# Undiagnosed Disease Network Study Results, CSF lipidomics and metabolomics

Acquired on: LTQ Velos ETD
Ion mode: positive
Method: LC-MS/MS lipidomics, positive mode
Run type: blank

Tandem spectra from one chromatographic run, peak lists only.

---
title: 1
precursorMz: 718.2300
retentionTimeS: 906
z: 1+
mzs: [357.068, 237.079, 355.070, 343.015, 356.071, 341.017, 281.051, 239.076, 342.018, 238.080, 431.087, 283.048, 361.027, 266.999]
intensities: [999, 940, 921, 589, 567, 494, 344, 318, 297, 292, 233, 215, 212, 207]

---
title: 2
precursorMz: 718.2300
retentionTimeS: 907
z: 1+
mzs: [669.181, 683.162, 431.073, 447.137, 429.119, 430.126, 668.341, 653.016, 445.129, 373.093, 446.128, 357.081, 371.152, 355.061]
intensities: [999, 581, 569, 336, 255, 224, 187, 143, 143, 138, 127, 116, 111, 92]

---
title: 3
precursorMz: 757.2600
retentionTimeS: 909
mzs: [698.863, 739.421, 671.472, 672.203, 721.142, 738.562, 740.495, 641.089, 469.430, 697.318, 722.130, 725.293, 748.033, 310.715]
intensities: [999, 671, 593, 485, 461, 446, 413, 367, 290, 290, 271, 241, 237, 231]

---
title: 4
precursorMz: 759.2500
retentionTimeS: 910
mzs: [673.845, 665.387, 283.317, 741.608, 300.283, 715.534, 714.678, 641.121, 727.130, 674.753, 682.372, 723.704, 503.200, 446.297]
intensities: [999, 905, 706, 659, 546, 480, 462, 452, 446, 432, 408, 393, 392, 373]

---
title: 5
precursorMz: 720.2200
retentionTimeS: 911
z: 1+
mzs: [357.067, 237.079, 343.015, 358.068, 239.076, 359.066, 356.070, 238.080, 283.047, 355.070, 344.015, 342.017, 361.026, 281.051]
intensities: [999, 564, 542, 492, 455, 370, 337, 279, 260, 252, 202, 198, 186, 182]

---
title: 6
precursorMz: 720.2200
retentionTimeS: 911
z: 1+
mzs: [671.130, 685.090, 431.048, 433.017, 432.014, 447.112, 449.073, 654.939, 670.178, 448.062, 373.043, 357.130, 430.012, 429.069]
intensities: [999, 568, 340, 296, 224, 196, 180, 157, 150, 126, 122, 101, 62, 54]

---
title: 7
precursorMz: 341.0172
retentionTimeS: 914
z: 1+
mzs: [324.928, 326.002, 323.330, 299.272, 326.702, 282.831, 266.962, 281.091, 285.237, 225.191]
intensities: [999, 866, 145, 128, 91, 85, 76, 71, 70, 47]

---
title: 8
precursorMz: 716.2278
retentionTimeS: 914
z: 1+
mzs: [355.070, 237.079, 341.017, 281.051, 359.028, 429.088, 285.010, 266.999, 299.061, 223.063, 149.045, 371.100, 225.043, 207.032]
intensities: [999, 632, 523, 292, 210, 176, 171, 164, 120, 117, 90, 60, 60, 59]

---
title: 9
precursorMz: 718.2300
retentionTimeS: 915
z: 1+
mzs: [357.067, 237.079, 355.070, 343.015, 341.017, 356.071, 281.051, 285.009, 361.026, 239.076, 342.018, 266.999, 223.063, 431.087]
intensities: [999, 934, 865, 478, 459, 448, 312, 281, 266, 261, 259, 248, 213, 210]

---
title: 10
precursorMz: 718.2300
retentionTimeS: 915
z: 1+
mzs: [669.153, 683.124, 431.084, 447.084, 429.056, 430.093, 668.195, 445.242, 371.150, 373.091, 357.117, 653.113, 446.166, 372.096]
intensities: [999, 601, 500, 320, 287, 200, 163, 160, 151, 145, 106, 104, 98, 74]

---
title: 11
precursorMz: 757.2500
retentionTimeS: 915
mzs: [640.624, 698.722, 595.740, 715.446, 679.132, 406.196, 697.528, 711.482, 696.925, 669.542, 712.260, 252.853, 673.666, 469.307]
intensities: [999, 847, 646, 637, 609, 558, 487, 480, 476, 395, 360, 359, 332, 305]

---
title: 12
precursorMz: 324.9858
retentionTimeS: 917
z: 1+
mzs: [307.252, 281.210, 289.147, 205.199, 264.719, 280.320, 152.010, 257.169, 293.126, 267.184, 297.137, 266.088, 249.190, 208.983]
intensities: [999, 514, 508, 486, 451, 451, 347, 286, 276, 244, 242, 201, 199, 191]

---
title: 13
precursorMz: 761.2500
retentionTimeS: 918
mzs: [743.609, 703.170, 744.550, 677.245, 742.892, 629.541, 679.636, 469.439, 704.041, 752.862, 716.012, 315.125, 642.941, 701.450]
intensities: [999, 820, 641, 458, 259, 258, 242, 213, 194, 193, 177, 175, 172, 171]

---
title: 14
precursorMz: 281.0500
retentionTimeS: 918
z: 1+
mzs: [207.096, 206.212, 262.724, 264.317, 149.036, 150.075, 245.288, 205.167, 223.081, 171.202, 265.008, 239.996, 97.126, 151.126]
intensities: [999, 338, 240, 189, 181, 136, 135, 134, 100, 98, 93, 92, 86, 86]

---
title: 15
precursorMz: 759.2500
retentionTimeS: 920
mzs: [740.955, 673.902, 643.025, 741.961, 674.965, 701.081, 430.285, 573.424, 504.042, 627.836, 658.745, 723.545, 453.340, 469.406]
intensities: [999, 537, 445, 344, 343, 306, 237, 234, 209, 175, 175, 165, 163, 155]

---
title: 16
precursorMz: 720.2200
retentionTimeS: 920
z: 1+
mzs: [357.068, 239.076, 237.079, 343.014, 238.081, 358.066, 359.067, 356.072, 355.068, 345.013, 344.009, 341.015, 268.997, 161.835]
intensities: [999, 843, 818, 794, 611, 548, 538, 406, 399, 370, 324, 321, 289, 215]

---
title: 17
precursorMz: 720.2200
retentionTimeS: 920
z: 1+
mzs: [671.089, 685.205, 433.129, 431.085, 432.152, 447.196, 448.069, 655.024, 373.122, 449.057, 669.939, 357.087, 430.103, 684.574]
intensities: [999, 525, 354, 325, 245, 213, 176, 136, 130, 130, 113, 94, 70, 68]

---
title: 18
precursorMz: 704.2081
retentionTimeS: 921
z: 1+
mzs: [355.070, 281.051, 223.064, 341.018, 266.999, 285.009, 299.061, 359.028, 225.044, 429.089, 207.032, 371.100, 149.045]
intensities: [999, 380, 339, 313, 193, 182, 166, 120, 78, 71, 64, 62, 48]

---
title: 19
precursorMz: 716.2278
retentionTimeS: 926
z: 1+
mzs: [355.070, 237.079, 341.017, 281.051, 359.027, 266.999, 429.092, 285.010, 299.060, 149.045, 147.066, 223.065, 469.331, 167.057]
intensities: [999, 619, 498, 290, 202, 188, 177, 118, 113, 103, 81, 80, 64, 42]

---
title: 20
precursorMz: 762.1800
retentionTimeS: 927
mzs: [534.969, 149.045, 460.951, 147.066, 221.084, 400.984, 549.021, 281.051]
intensities: [999, 240, 190, 151, 138, 120, 53, 49]

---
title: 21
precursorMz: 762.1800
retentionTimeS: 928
mzs: [744.950, 654.972, 727.113, 711.076, 623.096, 639.005, 745.759, 726.503]
intensities: [999, 394, 136, 111, 80, 50, 48, 46]

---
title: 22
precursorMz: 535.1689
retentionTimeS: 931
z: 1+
mzs: [517.143, 518.295, 526.813, 449.836, 527.488, 499.232, 476.796, 497.211, 450.836, 472.112, 447.435, 473.917, 490.987, 237.209]
intensities: [999, 455, 374, 164, 157, 140, 136, 115, 100, 94, 88, 77, 75, 75]

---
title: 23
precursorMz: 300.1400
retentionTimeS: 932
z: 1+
mzs: [283.285, 282.240, 240.102, 200.220, 225.201, 168.216, 241.075, 258.010, 142.849, 181.961, 269.261, 215.912, 242.092, 141.169]
intensities: [999, 575, 564, 387, 259, 180, 170, 143, 133, 117, 99, 88, 86, 84]

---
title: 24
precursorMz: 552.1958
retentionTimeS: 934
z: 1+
mzs: [535.333, 470.288, 466.995, 494.093, 534.262, 516.022, 543.518, 495.103, 533.291, 517.219, 468.024, 463.443, 419.464, 492.191]
intensities: [999, 732, 398, 377, 316, 208, 198, 178, 148, 144, 123, 123, 120, 107]

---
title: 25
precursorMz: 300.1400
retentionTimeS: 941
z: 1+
mzs: [283.237, 282.206, 214.945, 239.281, 240.113, 242.058, 245.195, 241.088, 207.178, 272.314, 217.103, 270.192, 112.077, 257.984]
intensities: [999, 819, 464, 341, 339, 276, 216, 171, 144, 119, 113, 106, 96, 75]

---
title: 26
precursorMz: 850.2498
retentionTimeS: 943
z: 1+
mzs: [355.070, 341.017, 281.051, 266.999, 285.009, 359.029, 223.063, 149.045, 299.063, 429.091, 225.042, 147.066, 415.035, 221.084]
intensities: [999, 468, 328, 266, 182, 171, 154, 128, 103, 90, 70, 60, 55, 47]

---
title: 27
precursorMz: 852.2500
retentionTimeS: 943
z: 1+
mzs: [817.222, 816.578, 355.035, 356.998, 356.037, 505.072, 371.067, 579.029, 445.108, 447.098, 281.028, 431.070, 373.027, 429.074]
intensities: [999, 331, 330, 244, 190, 125, 107, 103, 98, 96, 90, 90, 81, 77]

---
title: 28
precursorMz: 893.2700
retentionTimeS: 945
mzs: [835.971, 733.071, 835.055, 449.262, 833.228, 759.338, 400.817, 749.928, 772.540, 663.309, 447.165, 567.111, 355.807, 678.396]
intensities: [999, 744, 678, 639, 605, 531, 443, 420, 417, 363, 362, 269, 206, 182]

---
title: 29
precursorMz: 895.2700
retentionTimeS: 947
mzs: [448.920, 309.326, 877.693, 834.481, 837.128, 705.309, 470.341, 836.113, 449.935, 553.531, 810.327, 374.961, 779.400, 376.940]
intensities: [999, 712, 639, 602, 597, 478, 391, 383, 366, 343, 257, 233, 221, 218]

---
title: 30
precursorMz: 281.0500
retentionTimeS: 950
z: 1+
mzs: [281.049, 207.139, 206.140, 205.051, 263.272, 151.134, 217.213, 196.877, 128.033, 254.916, 149.080, 223.950, 181.188, 107.122]
intensities: [999, 657, 411, 160, 144, 91, 48, 43, 43, 39, 38, 35, 30, 29]

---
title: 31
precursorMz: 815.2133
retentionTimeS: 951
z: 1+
mzs: [796.611, 797.625, 757.208, 729.966, 738.418, 755.028, 631.766, 770.177, 696.318, 695.413, 741.619, 636.154, 699.020, 755.939]
intensities: [999, 958, 605, 548, 453, 394, 369, 248, 199, 197, 194, 193, 186, 179]

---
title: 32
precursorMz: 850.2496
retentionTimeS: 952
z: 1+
mzs: [355.069, 341.017, 281.051, 266.999, 299.061, 285.009, 223.063, 359.027, 149.045, 221.083, 296.902, 581.295, 622.924, 371.104]
intensities: [999, 415, 312, 186, 176, 161, 155, 133, 64, 64, 56, 55, 55, 55]

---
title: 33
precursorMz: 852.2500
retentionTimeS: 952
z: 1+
mzs: [817.108, 355.072, 357.052, 356.054, 429.125, 505.133, 447.304, 371.135, 431.189, 446.214, 504.130, 280.994, 373.196, 445.236]
intensities: [999, 253, 168, 153, 108, 96, 77, 69, 65, 64, 62, 53, 52, 51]

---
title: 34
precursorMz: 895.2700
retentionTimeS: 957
mzs: [877.565, 857.298, 449.177, 810.644, 851.600, 859.289, 794.572, 836.049, 875.220, 489.277, 485.037, 837.887, 529.375, 867.989]
intensities: [999, 881, 857, 658, 580, 543, 505, 470, 384, 359, 353, 335, 321, 273]

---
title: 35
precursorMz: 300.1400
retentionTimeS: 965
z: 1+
mzs: [283.207, 242.173, 264.195, 241.130, 240.165, 199.868, 199.040, 258.939, 171.201, 263.012, 125.060, 244.981, 180.967, 288.997]
intensities: [999, 194, 108, 89, 81, 79, 70, 69, 68, 64, 60, 59, 55, 54]

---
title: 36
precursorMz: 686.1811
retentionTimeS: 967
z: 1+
mzs: [355.070, 281.051, 223.064, 299.062, 429.089, 341.018, 225.043, 285.009, 266.999, 207.032, 359.028, 297.082, 371.101]
intensities: [999, 651, 580, 256, 167, 150, 131, 122, 116, 94, 74, 61, 45]

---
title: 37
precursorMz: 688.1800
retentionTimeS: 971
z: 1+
mzs: [357.068, 223.063, 355.070, 281.051, 356.071, 283.048, 225.058, 282.051, 299.061, 224.064, 301.059, 431.087, 207.032, 341.017]
intensities: [999, 898, 888, 822, 479, 441, 345, 322, 287, 217, 200, 194, 162, 153]

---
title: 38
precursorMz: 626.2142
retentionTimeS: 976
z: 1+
mzs: [355.070, 281.051, 223.064, 341.018, 285.010, 267.000, 299.063, 359.027, 225.042, 283.264, 429.090, 237.080, 297.086]
intensities: [999, 342, 321, 225, 158, 140, 134, 85, 74, 66, 60, 54, 44]

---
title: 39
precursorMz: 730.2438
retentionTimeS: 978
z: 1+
mzs: [355.070, 341.018, 281.051, 359.029, 429.089, 266.999, 285.010, 223.064, 299.062, 149.045, 221.084, 225.043, 251.095, 147.065]
intensities: [999, 637, 306, 254, 182, 173, 158, 137, 111, 87, 78, 71, 70, 54]

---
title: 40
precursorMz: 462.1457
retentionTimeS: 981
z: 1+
mzs: [342.018, 360.029, 341.018, 430.089, 359.029, 149.045, 147.065, 184.164, 273.780, 436.334, 346.965, 332.292]
intensities: [999, 393, 346, 250, 171, 170, 68, 47, 41, 41, 41, 40]

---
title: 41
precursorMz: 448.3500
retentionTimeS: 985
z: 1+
mzs: [344.016, 149.023, 362.026, 343.016, 150.027, 149.045, 342.020, 361.026, 360.027, 147.066, 327.979, 432.091, 341.003, 150.045]
intensities: [999, 614, 463, 380, 239, 191, 191, 182, 115, 110, 89, 64, 57, 55]

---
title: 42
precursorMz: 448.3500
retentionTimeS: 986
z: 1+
mzs: [432.058, 290.121, 141.096, 289.193, 142.162, 85.074, 308.164, 431.163, 99.098, 307.131]
intensities: [999, 221, 196, 144, 112, 72, 61, 61, 52, 47]

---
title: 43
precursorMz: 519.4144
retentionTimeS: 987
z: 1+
mzs: [501.363, 461.103, 459.042, 460.083, 433.885, 434.864, 311.292, 503.303, 484.021, 474.914, 403.121, 461.921, 502.382, 483.279]
intensities: [999, 928, 712, 410, 325, 319, 255, 230, 211, 199, 190, 186, 184, 177]

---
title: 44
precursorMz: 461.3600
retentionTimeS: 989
mzs: [289.067, 303.053, 141.095, 155.092, 85.076, 99.040, 307.140, 321.228, 149.030, 445.189, 113.142]
intensities: [999, 831, 774, 661, 425, 401, 343, 264, 105, 68, 49]

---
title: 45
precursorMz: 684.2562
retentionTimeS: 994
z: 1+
mzs: [355.070, 281.051, 341.018, 285.010, 266.999, 221.084, 299.062, 223.064, 359.029, 149.045, 429.090, 225.044]
intensities: [999, 245, 181, 159, 149, 134, 96, 88, 69, 62, 52, 45]

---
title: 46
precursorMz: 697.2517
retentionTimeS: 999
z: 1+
mzs: [680.631, 612.328, 679.564, 637.160, 609.189, 639.352, 581.125, 610.070, 469.395, 474.896, 613.161, 577.151, 687.565, 539.153]
intensities: [999, 925, 770, 710, 639, 600, 546, 526, 502, 489, 441, 409, 388, 355]

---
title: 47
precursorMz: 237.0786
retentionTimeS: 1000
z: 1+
mzs: [104.137, 219.175, 218.242, 153.177, 111.086, 105.094, 151.007, 176.867, 139.003, 205.098, 138.105, 167.165]
intensities: [999, 943, 280, 106, 83, 80, 64, 64, 57, 53, 51, 41]

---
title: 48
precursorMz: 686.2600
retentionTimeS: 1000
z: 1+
mzs: [357.068, 355.071, 356.071, 343.012, 223.064, 221.084, 266.997, 281.049, 287.010, 342.019, 683.789, 179.102, 467.744, 159.007]
intensities: [999, 731, 481, 252, 207, 197, 183, 155, 155, 154, 148, 137, 137, 129]

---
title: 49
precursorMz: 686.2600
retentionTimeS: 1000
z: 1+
mzs: [594.946, 357.048, 355.022, 373.111, 356.043, 593.412, 447.129, 371.182, 579.163, 669.381]
intensities: [999, 253, 142, 87, 79, 71, 66, 60, 42, 40]

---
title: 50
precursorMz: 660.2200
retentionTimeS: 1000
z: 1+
mzs: [239.076, 237.079, 238.080, 240.077, 241.072, 163.060, 313.096]
intensities: [999, 864, 489, 206, 120, 87, 68]

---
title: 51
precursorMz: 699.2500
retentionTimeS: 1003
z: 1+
mzs: [681.432, 613.934, 682.517, 641.159, 469.455, 642.114, 610.947, 663.158, 639.262, 617.086, 690.605, 655.513, 611.935, 554.758]
intensities: [999, 603, 475, 462, 316, 284, 270, 241, 233, 208, 192, 181, 162, 159]

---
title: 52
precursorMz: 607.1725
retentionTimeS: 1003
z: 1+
mzs: [163.060, 237.079, 281.051, 311.098, 225.043, 149.045, 299.062, 181.071, 221.084, 207.033, 495.266, 341.018, 147.066, 355.069]
intensities: [999, 551, 322, 197, 133, 133, 130, 123, 93, 91, 81, 69, 50, 42]

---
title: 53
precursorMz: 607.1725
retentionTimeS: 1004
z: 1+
mzs: [237.058, 163.050, 385.066, 311.027, 551.317, 133.005, 549.014, 469.473, 547.246, 571.146, 495.291, 429.053, 355.140]
intensities: [999, 796, 726, 723, 455, 79, 68, 62, 58, 49, 46, 43, 42]

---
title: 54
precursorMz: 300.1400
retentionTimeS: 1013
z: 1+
mzs: [300.143, 283.303, 282.298, 240.970, 228.107, 241.982, 155.185, 239.811, 118.128, 214.763, 131.060, 198.908, 275.161, 114.094]
intensities: [999, 207, 160, 51, 44, 44, 23, 19, 19, 17, 15, 14, 13, 13]

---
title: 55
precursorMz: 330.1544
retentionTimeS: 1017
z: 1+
mzs: [270.234, 186.027, 207.111, 272.170, 312.198, 145.099, 244.959, 313.137, 171.055, 270.846, 294.026, 311.283, 255.303, 267.299]
intensities: [999, 862, 632, 553, 550, 470, 313, 310, 260, 210, 187, 139, 122, 122]

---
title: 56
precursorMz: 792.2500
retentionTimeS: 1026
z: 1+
mzs: [743.029, 505.065, 757.273, 503.083, 431.029, 504.067, 429.044, 447.144, 280.991, 521.147, 430.075, 445.104, 355.005, 356.060]
intensities: [999, 456, 255, 178, 175, 165, 111, 111, 91, 88, 74, 72, 71, 68]

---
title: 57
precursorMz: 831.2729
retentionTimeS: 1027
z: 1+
mzs: [772.983, 746.657, 787.370, 773.715, 814.378, 795.187, 813.224, 811.181, 745.865, 741.974, 749.227, 768.702, 771.147, 440.697]
intensities: [999, 884, 878, 821, 780, 758, 686, 604, 562, 551, 506, 489, 484, 445]

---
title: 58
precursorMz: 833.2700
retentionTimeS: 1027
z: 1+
mzs: [815.586, 748.604, 816.643, 442.997, 747.692, 717.205, 811.752, 713.613, 503.270, 788.713, 745.816, 772.948, 711.877, 797.411]
intensities: [999, 935, 846, 726, 682, 677, 668, 634, 629, 606, 439, 401, 392, 359]

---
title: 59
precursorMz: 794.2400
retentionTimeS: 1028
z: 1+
mzs: [745.241, 759.250, 507.128, 505.200, 506.158, 744.263, 431.064, 433.029, 373.138, 504.268, 449.170, 357.148, 432.048, 283.115]
intensities: [999, 394, 340, 267, 244, 180, 161, 114, 98, 94, 85, 83, 80, 72]

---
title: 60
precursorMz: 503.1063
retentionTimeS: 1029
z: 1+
mzs: [281.051, 149.045, 147.066, 415.037, 299.062, 326.966, 344.976, 221.084, 341.018, 359.028, 239.094, 167.055]
intensities: [999, 626, 413, 390, 380, 330, 218, 215, 196, 89, 52, 46]

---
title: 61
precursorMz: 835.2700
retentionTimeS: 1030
mzs: [775.148, 818.652, 799.453, 795.947, 777.274, 760.870, 388.837, 680.523, 788.547, 591.362, 746.866, 791.894, 719.302, 797.104]
intensities: [999, 797, 516, 488, 447, 371, 339, 307, 300, 291, 265, 261, 243, 234]

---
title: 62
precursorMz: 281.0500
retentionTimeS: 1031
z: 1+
mzs: [281.048, 207.153, 263.273, 205.182, 205.988, 253.114, 266.952, 221.007, 183.022, 248.938, 239.182, 150.951, 266.036, 245.280]
intensities: [999, 421, 317, 116, 99, 87, 72, 67, 60, 56, 46, 43, 43, 42]

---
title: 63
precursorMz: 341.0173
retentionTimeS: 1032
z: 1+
mzs: [325.036, 325.974, 323.238, 322.114, 267.306]
intensities: [999, 691, 96, 60, 40]

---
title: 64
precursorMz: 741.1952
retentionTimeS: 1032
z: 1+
mzs: [503.097, 281.012, 429.014, 683.103, 681.079, 723.479, 705.116, 722.791, 548.935, 467.427, 625.260, 724.583, 637.152, 299.033]
intensities: [999, 521, 349, 338, 285, 280, 239, 225, 218, 209, 186, 178, 173, 165]

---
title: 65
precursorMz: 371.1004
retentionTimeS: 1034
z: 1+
mzs: [355.070, 266.999, 285.009, 281.051, 149.045, 299.060]
intensities: [999, 945, 902, 148, 56, 49]

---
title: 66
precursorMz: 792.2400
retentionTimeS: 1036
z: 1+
mzs: [743.273, 505.152, 757.356, 742.524, 504.195, 503.203, 521.249, 431.119, 281.102, 429.059, 447.124, 430.153, 357.148, 355.091]
intensities: [999, 468, 373, 257, 239, 202, 197, 182, 155, 131, 130, 118, 115, 110]

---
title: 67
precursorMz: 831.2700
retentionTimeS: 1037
mzs: [813.509, 773.703, 772.679, 786.564, 669.047, 694.794, 771.484, 675.667, 795.488, 741.656, 568.246, 750.268, 599.512, 562.220]
intensities: [999, 694, 606, 500, 440, 417, 413, 385, 250, 249, 233, 190, 188, 182]

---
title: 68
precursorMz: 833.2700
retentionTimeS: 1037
mzs: [815.582, 816.861, 281.902, 599.734, 805.681, 775.146, 302.775, 746.023, 513.244, 772.024, 576.370, 748.332, 691.839, 736.689]
intensities: [999, 645, 370, 243, 241, 226, 225, 217, 195, 156, 149, 146, 128, 123]

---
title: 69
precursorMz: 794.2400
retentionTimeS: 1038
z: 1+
mzs: [745.059, 759.193, 505.044, 507.098, 506.007, 743.993, 357.091, 433.176, 283.102, 431.212, 432.138, 373.137, 521.110, 371.068]
intensities: [999, 376, 264, 246, 203, 177, 145, 120, 109, 100, 93, 86, 75, 74]

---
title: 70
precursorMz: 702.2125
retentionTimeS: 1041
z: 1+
mzs: [595.076, 667.214, 685.514, 666.266, 651.085, 503.293, 684.730, 617.038, 563.193, 683.832, 643.452, 642.041, 581.990, 595.710]
intensities: [999, 490, 379, 182, 143, 132, 129, 122, 119, 92, 86, 74, 63, 50]

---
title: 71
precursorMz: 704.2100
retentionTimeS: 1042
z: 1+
mzs: [597.155, 686.573, 619.006, 669.065, 652.993, 694.984, 581.228, 687.588, 586.840, 644.140, 668.148, 642.732, 596.179, 685.584]
intensities: [999, 604, 522, 521, 298, 266, 226, 217, 211, 201, 184, 181, 173, 156]

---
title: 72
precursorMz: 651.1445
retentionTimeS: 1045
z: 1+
mzs: [221.084, 400.984, 149.045, 147.065, 341.017, 475.003, 355.070, 225.043, 281.051, 239.095, 359.028, 207.032, 418.994, 266.999]
intensities: [999, 625, 619, 416, 356, 302, 248, 218, 215, 210, 159, 139, 113, 111]

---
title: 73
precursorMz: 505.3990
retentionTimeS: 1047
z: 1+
mzs: [497.233, 488.452, 487.229, 421.009, 445.041, 420.031, 417.324, 447.218, 463.460, 363.032, 446.413, 496.298, 388.673, 470.320]
intensities: [999, 461, 410, 386, 362, 318, 280, 280, 214, 196, 188, 178, 168, 139]

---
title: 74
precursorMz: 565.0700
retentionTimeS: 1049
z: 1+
mzs: [476.982, 547.341, 343.098, 403.011, 475.051, 476.034, 340.993, 548.364, 401.127, 478.044, 529.061, 341.973, 546.440]
intensities: [999, 270, 198, 172, 154, 154, 117, 92, 89, 57, 55, 51, 50]

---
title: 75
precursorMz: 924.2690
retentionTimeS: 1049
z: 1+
mzs: [355.070, 341.018, 281.051, 266.999, 359.028, 285.010, 299.062, 223.064, 429.089, 149.045, 225.043, 221.085, 147.066, 207.032]
intensities: [999, 568, 350, 253, 224, 220, 142, 137, 120, 99, 77, 71, 62, 56]

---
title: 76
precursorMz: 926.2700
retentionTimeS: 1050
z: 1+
mzs: [355.070, 341.017, 357.067, 356.071, 281.051, 285.010, 342.016, 343.016, 266.999, 359.027, 299.061, 149.045, 147.065, 223.064]
intensities: [999, 506, 415, 408, 374, 255, 241, 237, 227, 219, 186, 150, 123, 119]

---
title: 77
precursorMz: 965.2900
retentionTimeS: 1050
mzs: [947.872, 947.187, 903.488, 907.432, 642.443, 887.779, 877.454, 871.636, 860.956, 426.841, 929.557, 904.389, 939.536, 555.016]
intensities: [999, 540, 401, 291, 248, 234, 220, 186, 165, 162, 152, 150, 148, 147]

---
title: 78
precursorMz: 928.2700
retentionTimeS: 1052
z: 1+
mzs: [893.133, 431.083, 357.114, 430.163, 432.037, 429.148, 433.079, 355.079, 356.088, 891.447, 358.192, 343.008, 371.134, 447.192]
intensities: [999, 283, 183, 169, 115, 111, 94, 86, 82, 57, 56, 54, 54, 53]

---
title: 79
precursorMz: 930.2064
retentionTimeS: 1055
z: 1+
mzs: [930.361]
intensities: [999]

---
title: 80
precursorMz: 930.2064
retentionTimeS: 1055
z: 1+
mzs: [895.280, 894.602, 431.090, 432.061, 433.035]
intensities: [999, 356, 330, 228, 191]

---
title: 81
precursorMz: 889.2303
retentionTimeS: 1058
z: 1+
mzs: [804.031, 853.116, 871.610, 870.733, 830.977, 429.026, 804.808, 829.698, 853.774, 828.718, 850.917, 851.531, 807.468, 813.511]
intensities: [999, 938, 879, 837, 735, 639, 513, 396, 337, 324, 321, 284, 230, 229]

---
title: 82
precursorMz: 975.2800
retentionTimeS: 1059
mzs: [917.462, 890.206, 939.621, 915.088, 957.606, 937.263, 931.393, 891.497, 945.408, 791.437, 846.399, 888.443, 940.899, 966.772]
intensities: [999, 912, 865, 574, 545, 496, 492, 417, 329, 317, 315, 314, 310, 310]

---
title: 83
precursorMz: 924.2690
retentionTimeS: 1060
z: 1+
mzs: [355.070, 341.018, 281.051, 359.028, 285.010, 266.998, 149.045, 429.089, 299.062, 223.063, 221.083, 207.033, 147.065, 371.103]
intensities: [999, 494, 342, 238, 217, 212, 130, 119, 115, 103, 70, 63, 61, 57]

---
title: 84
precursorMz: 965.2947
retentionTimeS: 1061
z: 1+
mzs: [946.848, 929.242, 775.538, 518.697, 948.733, 895.916, 927.566, 827.109, 877.219, 904.033, 670.275, 879.949, 907.987, 906.832]
intensities: [999, 752, 563, 557, 539, 471, 451, 439, 415, 410, 408, 384, 364, 312]

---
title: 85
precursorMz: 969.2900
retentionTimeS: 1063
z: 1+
mzs: [953.222, 884.791, 883.669, 823.227, 933.352, 378.231, 716.866, 822.380, 611.313, 451.449, 829.082, 698.083, 909.572, 934.246]
intensities: [999, 779, 746, 532, 456, 360, 343, 332, 331, 329, 304, 285, 271, 270]

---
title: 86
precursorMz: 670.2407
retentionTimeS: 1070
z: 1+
mzs: [607.250, 237.079, 606.623, 355.058, 593.145, 621.140]
intensities: [999, 143, 91, 79, 75, 51]

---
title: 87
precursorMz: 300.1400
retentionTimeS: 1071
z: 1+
mzs: [283.252, 282.259, 241.031, 254.294, 239.949, 93.123, 168.166, 203.247, 245.020, 123.159, 227.227, 213.172, 264.206, 219.096]
intensities: [999, 967, 755, 376, 351, 157, 134, 132, 131, 120, 120, 119, 114, 109]

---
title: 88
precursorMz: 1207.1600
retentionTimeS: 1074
mzs: [1207.147, 1122.181, 1171.274, 1149.622, 1162.945, 1147.575, 689.048, 1139.269, 1189.612, 1163.767, 1170.476, 1012.880, 988.950, 1090.884]
intensities: [999, 557, 387, 315, 221, 197, 191, 167, 141, 133, 124, 101, 99, 98]

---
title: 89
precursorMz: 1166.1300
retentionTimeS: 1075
mzs: [1115.051, 1131.031, 1059.166, 1101.152, 1027.150, 1043.174, 1149.074, 1130.033, 1058.193, 1148.327, 1132.872, 1042.336, 1080.822, 1131.805]
intensities: [999, 697, 533, 321, 286, 285, 197, 138, 109, 98, 77, 77, 72, 66]

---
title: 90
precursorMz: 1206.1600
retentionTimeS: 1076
mzs: [1121.185, 1147.802, 1146.380, 1090.449, 1148.431, 858.179, 1143.822, 1162.427, 1170.119, 1160.230, 1105.281, 857.322, 743.404, 862.507]
intensities: [999, 453, 422, 356, 315, 286, 264, 209, 209, 197, 134, 100, 98, 93]

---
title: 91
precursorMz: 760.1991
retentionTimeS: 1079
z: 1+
mzs: [355.070, 281.051, 223.064, 299.062, 266.999, 341.018, 285.009, 429.088, 225.043, 207.032, 359.029, 371.101, 297.082]
intensities: [999, 532, 435, 204, 181, 180, 178, 114, 104, 83, 73, 45, 43]
